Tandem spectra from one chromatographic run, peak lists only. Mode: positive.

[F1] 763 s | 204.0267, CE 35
Dominant (50-100%): 163.0229
Intermediate (10-50%): 180.9814
Minor (0-10%): 158.0272	185.9038	186.9969

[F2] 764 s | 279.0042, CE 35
Dominant (50-100%): 204.8625	237.9739
Intermediate (10-50%): 149.1209	260.8622
Minor (0-10%): 167.1084	201.2142	207.1456	235.0757	255.3204	255.9374

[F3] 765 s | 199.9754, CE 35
Dominant (50-100%): 158.9657
Minor (0-10%): 176.8981

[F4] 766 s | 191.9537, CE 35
Dominant (50-100%): 176.9439

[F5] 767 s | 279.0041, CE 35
Dominant (50-100%): 204.8688	237.8925
Intermediate (10-50%): 149.0339	260.8479
Minor (0-10%): 167.1347	201.0928	207.1058	235.0198	251.1032	263.1447

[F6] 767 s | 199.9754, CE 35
Dominant (50-100%): 158.9908
Minor (0-10%): 176.8109

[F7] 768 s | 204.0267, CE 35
Dominant (50-100%): 163.0223
Intermediate (10-50%): 181.0021
Minor (0-10%): 158.0127	185.9600	187.0032

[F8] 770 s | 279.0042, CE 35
Dominant (50-100%): 204.9208	237.8286
Intermediate (10-50%): 149.1308	261.0107
Minor (0-10%): 167.0648	193.1266	201.0396	221.1465	235.0706	251.1302

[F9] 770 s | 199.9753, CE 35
Dominant (50-100%): 159.0059
Minor (0-10%): 74.0933	176.9475

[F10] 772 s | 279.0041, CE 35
Dominant (50-100%): 204.9330	237.8117
Intermediate (10-50%): 149.1270	260.9052
Minor (0-10%): 166.9595	193.1216	201.0891	233.1973	234.9591	250.9377

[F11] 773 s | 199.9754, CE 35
Dominant (50-100%): 158.9770
Minor (0-10%): 176.9333

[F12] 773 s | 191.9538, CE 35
Dominant (50-100%): 176.9666

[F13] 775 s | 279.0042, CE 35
Dominant (50-100%): 204.8552	237.8013
Intermediate (10-50%): 149.0485	167.1701	260.9144
Minor (0-10%): 201.0446	221.0745	235.1804	251.0729

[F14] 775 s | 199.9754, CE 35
Dominant (50-100%): 158.9749
Minor (0-10%): 74.0812	100.0514	176.8459

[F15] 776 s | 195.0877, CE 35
Dominant (50-100%): 139.0803	155.0372
Intermediate (10-50%): 138.0673	178.0996
Minor (0-10%): 172.9317	179.0727

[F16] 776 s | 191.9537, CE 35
Dominant (50-100%): 176.9908

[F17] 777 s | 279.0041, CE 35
Dominant (50-100%): 204.9257	237.8361
Intermediate (10-50%): 149.0860	260.8277
Minor (0-10%): 167.0775	193.0420	201.1872	221.0068	235.1447	263.1691

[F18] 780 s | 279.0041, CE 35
Dominant (50-100%): 237.8691
Intermediate (10-50%): 205.0172	260.9886
Minor (0-10%): 149.1747	167.0464	193.1929	201.1896	234.9219	251.2171

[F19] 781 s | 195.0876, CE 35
Dominant (50-100%): 139.1612	155.0026
Intermediate (10-50%): 138.0585	178.0368
Minor (0-10%): 152.0705	160.1399	172.9355	179.1965

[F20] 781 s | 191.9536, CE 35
Dominant (50-100%): 176.9121

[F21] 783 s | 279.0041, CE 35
Dominant (50-100%): 204.8794	237.9098
Intermediate (10-50%): 149.0779	260.8760
Minor (0-10%): 167.0378	201.1407	207.0766	221.0527	234.9998	263.1151

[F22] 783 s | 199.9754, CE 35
Dominant (50-100%): 158.9578
Minor (0-10%): 74.0687	100.1369	176.8410

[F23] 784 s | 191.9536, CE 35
Dominant (50-100%): 176.9904

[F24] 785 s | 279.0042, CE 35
Dominant (50-100%): 204.9914	237.8668
Intermediate (10-50%): 149.1365	201.1805	260.9231
Minor (0-10%): 167.0222	193.1567	221.1231	235.0404	263.2071

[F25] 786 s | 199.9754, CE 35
Dominant (50-100%): 158.9437
Minor (0-10%): 100.1037	176.9311

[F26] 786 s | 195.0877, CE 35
Dominant (50-100%): 139.0893	155.0200
Intermediate (10-50%): 138.1781	178.2222
Minor (0-10%): 89.1009	152.0941	172.8605

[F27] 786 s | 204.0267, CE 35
Dominant (50-100%): 163.0695
Intermediate (10-50%): 181.0237
Minor (0-10%): 187.0732

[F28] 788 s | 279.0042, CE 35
Dominant (50-100%): 204.8343	237.8729
Intermediate (10-50%): 149.1464	260.9759
Minor (0-10%): 167.0461	201.1761	207.1160	221.1308	235.0783	255.8611

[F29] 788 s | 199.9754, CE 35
Dominant (50-100%): 158.9597
Minor (0-10%): 176.9656

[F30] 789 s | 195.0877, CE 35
Dominant (50-100%): 139.1013	154.9662
Intermediate (10-50%): 138.0831	178.0074
Minor (0-10%): 134.1644	152.0941	172.9908	179.0384

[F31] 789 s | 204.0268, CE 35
Dominant (50-100%): 163.0334
Intermediate (10-50%): 181.0158
Minor (0-10%): 187.1357

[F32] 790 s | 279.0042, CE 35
Dominant (50-100%): 204.9423	237.8632
Intermediate (10-50%): 260.8385
Minor (0-10%): 167.1344	193.0406	201.1414	206.9993	234.8491	263.1508	263.9865

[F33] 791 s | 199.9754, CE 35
Dominant (50-100%): 158.9970
Minor (0-10%): 74.0977	176.9733

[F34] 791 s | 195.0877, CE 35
Dominant (50-100%): 139.0571	154.9741
Intermediate (10-50%): 138.1072	178.1350
Minor (0-10%): 134.1089	173.0685	179.1443

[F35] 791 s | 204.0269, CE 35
Dominant (50-100%): 163.0199
Intermediate (10-50%): 180.9862
Minor (0-10%): 187.1419

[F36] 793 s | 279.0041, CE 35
Dominant (50-100%): 204.9641	237.8482
Intermediate (10-50%): 149.1573	260.9192
Minor (0-10%): 167.1082	193.1813	201.2055	221.2631	235.0985	263.0623

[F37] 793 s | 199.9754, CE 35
Dominant (50-100%): 159.0485
Minor (0-10%): 74.0914	100.0424	176.8698

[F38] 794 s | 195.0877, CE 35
Dominant (50-100%): 139.0996	154.9255
Intermediate (10-50%): 178.1082
Minor (0-10%): 152.0843	160.0718	172.9806	179.0749

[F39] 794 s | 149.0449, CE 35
Dominant (50-100%): 133.0103
Minor (0-10%): 121.1317	131.0730

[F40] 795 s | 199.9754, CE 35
Dominant (50-100%): 159.0273
Minor (0-10%): 176.8716

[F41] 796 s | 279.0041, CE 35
Dominant (50-100%): 205.0865	237.8976
Intermediate (10-50%): 149.1515	255.7505	260.8561
Minor (0-10%): 166.9640	193.0383	201.0794	221.1085	234.8483

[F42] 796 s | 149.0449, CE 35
Dominant (50-100%): 133.0088

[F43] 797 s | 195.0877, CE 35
Dominant (50-100%): 139.1776	154.9564
Intermediate (10-50%): 138.0225	178.0759
Minor (0-10%): 134.0693	151.0886	152.1425	172.9946	179.0477

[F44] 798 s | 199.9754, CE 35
Dominant (50-100%): 158.9934
Minor (0-10%): 74.0700	100.0918	176.7988

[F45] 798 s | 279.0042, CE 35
Dominant (50-100%): 204.8666	237.8824
Intermediate (10-50%): 149.1222	261.0677
Minor (0-10%): 167.1215	193.0950	201.1594	207.0836	235.1338	264.0997

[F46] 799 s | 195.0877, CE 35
Dominant (50-100%): 155.0414
Intermediate (10-50%): 138.0781	177.9767
Minor (0-10%): 151.9586	173.0501	179.0825

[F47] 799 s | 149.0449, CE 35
Dominant (50-100%): 133.0838
Minor (0-10%): 121.0914

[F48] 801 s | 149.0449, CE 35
Dominant (50-100%): 133.0063
Minor (0-10%): 121.0750

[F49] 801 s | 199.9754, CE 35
Dominant (50-100%): 158.9729
Minor (0-10%): 74.0860	100.0652	176.9044

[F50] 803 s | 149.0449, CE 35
Dominant (50-100%): 133.0683
Intermediate (10-50%): 134.0161
Minor (0-10%): 104.0995	109.0011	121.1630	131.0528	132.1714

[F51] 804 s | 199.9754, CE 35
Dominant (50-100%): 158.9905
Minor (0-10%): 74.0881	100.1223	176.9895

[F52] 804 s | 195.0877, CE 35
Dominant (50-100%): 139.0899	155.0366
Intermediate (10-50%): 138.0926	178.1056
Minor (0-10%): 152.0855	172.9022	179.1666

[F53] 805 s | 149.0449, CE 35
Dominant (50-100%): 133.0504
Intermediate (10-50%): 134.0398
Minor (0-10%): 104.0323	108.9939	121.1382	132.0119

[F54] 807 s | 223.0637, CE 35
Dominant (50-100%): 207.0658
Intermediate (10-50%): 207.9696
Minor (0-10%): 205.0710	209.0744

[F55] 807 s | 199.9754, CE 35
Dominant (50-100%): 158.9973
Minor (0-10%): 74.0641	100.1243	176.8612

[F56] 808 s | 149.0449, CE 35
Dominant (50-100%): 133.0416
Intermediate (10-50%): 134.0252
Minor (0-10%): 104.0722	107.1419	108.9905	131.0689	132.0834

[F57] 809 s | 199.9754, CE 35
Dominant (50-100%): 158.9355
Minor (0-10%): 100.0921	176.9095

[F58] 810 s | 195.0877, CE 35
Dominant (50-100%): 139.0771	155.0161
Intermediate (10-50%): 138.1243	178.0490
Minor (0-10%): 172.9560	179.1407

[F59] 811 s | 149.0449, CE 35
Dominant (50-100%): 133.1107
Minor (0-10%): 107.1044	121.1521

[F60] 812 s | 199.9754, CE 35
Dominant (50-100%): 159.0074
Minor (0-10%): 100.1198	176.9115

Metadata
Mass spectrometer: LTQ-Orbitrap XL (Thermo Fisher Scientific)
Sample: blank injection
Dataset: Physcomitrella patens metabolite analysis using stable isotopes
